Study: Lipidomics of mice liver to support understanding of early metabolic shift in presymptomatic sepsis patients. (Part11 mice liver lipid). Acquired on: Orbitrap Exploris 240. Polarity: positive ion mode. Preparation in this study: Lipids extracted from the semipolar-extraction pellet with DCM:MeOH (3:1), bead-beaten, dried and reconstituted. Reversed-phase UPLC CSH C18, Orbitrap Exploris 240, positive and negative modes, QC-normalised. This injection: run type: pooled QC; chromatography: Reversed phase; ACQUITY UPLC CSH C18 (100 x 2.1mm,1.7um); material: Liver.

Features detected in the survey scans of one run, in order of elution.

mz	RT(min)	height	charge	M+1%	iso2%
761.201	7.93	2.2e6	-	-	-
986.220	7.93	9.2e5	-	-	-
1164.136	7.94	1.4e6	-	-	-
910.247	7.95	1.7e6	-	-	-
1165.137	7.97	2.1e6	-	-	-
1221.202	7.97	1.8e6	-	-	-
285.010	7.98	5.5e6	-	-	-
977.281	7.98	1.7e6	-	-	-
225.043	7.99	3.6e6	-	-	-
928.145	7.99	3.5e6	-	-	-
357.067	7.99	2.4e6	-	-	-
223.064	7.99	2.2e6	-	-	-
925.047	7.99	2.1e6	-	-	-
792.590	7.99	2.0e6	-	-	-
893.228	8.00	4.4e6	-	-	-
933.266	8.00	3.0e6	-	-	-
927.111	8.00	2.7e6	-	-	-
1166.137	8.00	2.5e6	-	-	-
980.268	8.00	2.0e6	-	-	-
227.022	8.00	2.0e6	-	-	-
281.051	8.00	1.9e6	-	-	-
519.139	8.00	1.8e6	-	-	-
361.025	8.00	1.7e6	-	-	-
231.814	8.00	1.1e6	-	-	-
429.089	8.01	5.3e6	1	30	-
878.282	8.01	5.3e6	1	56	-
308.026	8.01	3.7e6	-	-	-
938.287	8.01	3.6e6	1	86	78
909.247	8.01	2.8e6	-	-	-
926.458	8.01	2.3e6	-	-	-
227.451	8.01	2.0e6	-	-	-
965.298	8.02	5.0e6	-	-	-
925.427	8.02	4.8e6	1	91	49
445.120	8.02	4.5e6	1	46	-
925.460	8.02	2.4e6	-	-	-
231.571	8.02	2.2e6	-	-	-
975.280	8.02	2.1e6	1	82	-
341.018	8.02	2.1e6	-	-	-
248.059	8.02	1.3e6	-	-	-
833.225	8.03	5.0e6	1	70	59
925.114	8.03	5.0e6	1	90	-
231.071	8.03	3.3e6	-	-	-
231.064	8.03	1.5e6	-	-	-
227.448	8.03	1.4e6	-	-	-
286.009	8.03	1.3e6	-	-	-
911.248	8.03	1.3e6	-	-	-
925.080	8.04	3.1e6	1	87	-
231.321	8.04	2.6e6	-	-	-
231.820	8.04	1.8e6	-	-	-
906.313	8.04	1.5e6	-	-	-
788.519	8.07	4.1e6	1	55	-
839.628	8.07	1.3e6	-	-	-
761.201	8.08	1.1e6	-	-	-
906.607	8.10	1.8e6	1	51	-
892.294	8.10	1.2e6	-	-	-
910.220	8.11	1.6e6	-	-	-
805.491	8.12	5.5e5	-	-	-
834.600	8.13	3.3e6	1	59	-
775.594	8.13	1.3e6	-	-	-
727.144	8.13	6.2e5	-	-	-
752.607	8.14	3.2e6	-	-	-
761.578	8.14	6.0e5	-	-	-
745.153	8.15	2.9e6	1	75	69
818.607	8.15	2.3e6	-	-	-
800.475	8.15	8.6e5	-	-	-
837.212	8.15	7.0e5	-	-	-
1483.057	8.16	1.1e6	-	-	-
1063.216	8.16	5.5e5	-	-	-
949.195	8.16	4.7e5	-	-	-
1001.269	8.16	4.4e5	-	-	-
878.242	8.17	3.4e6	-	-	-
879.243	8.17	3.2e6	-	-	-
861.183	8.17	2.4e6	1	43	-
877.156	8.17	1.9e6	1	64	-
866.245	8.17	1.5e6	1	66	-
747.573	8.18	4.4e6	1	26	-
858.228	8.18	1.9e6	-	-	-
1432.038	8.18	1.5e6	1	78	44
819.609	8.18	1.3e6	-	-	-
830.565	8.18	1.2e6	-	-	-
832.582	8.18	1.1e6	1	56	-
790.535	8.18	8.9e5	1	52	-
789.611	8.18	8.0e5	-	-	-
754.473	8.18	7.7e5	1	43	-
776.599	8.18	6.4e5	-	-	-
869.246	8.18	5.6e5	-	-	-
760.487	8.18	5.2e5	-	-	-
770.565	8.18	5.1e5	-	-	-
575.504	8.18	4.9e5	-	-	-
770.029	8.18	3.8e5	-	-	-
1223.200	8.19	1.2e6	-	-	-
823.544	8.19	1.1e6	1	39	-
766.576	8.21	4.9e6	1	51	15
1164.138	8.21	3.5e6	1	115	-
730.541	8.21	1.1e6	1	41	-
1193.166	8.21	7.7e5	1	91	-
735.496	8.21	5.4e5	-	-	-
751.470	8.21	5.3e5	1	68	-
822.594	8.21	5.2e5	-	-	-
704.211	8.21	4.8e5	-	-	-
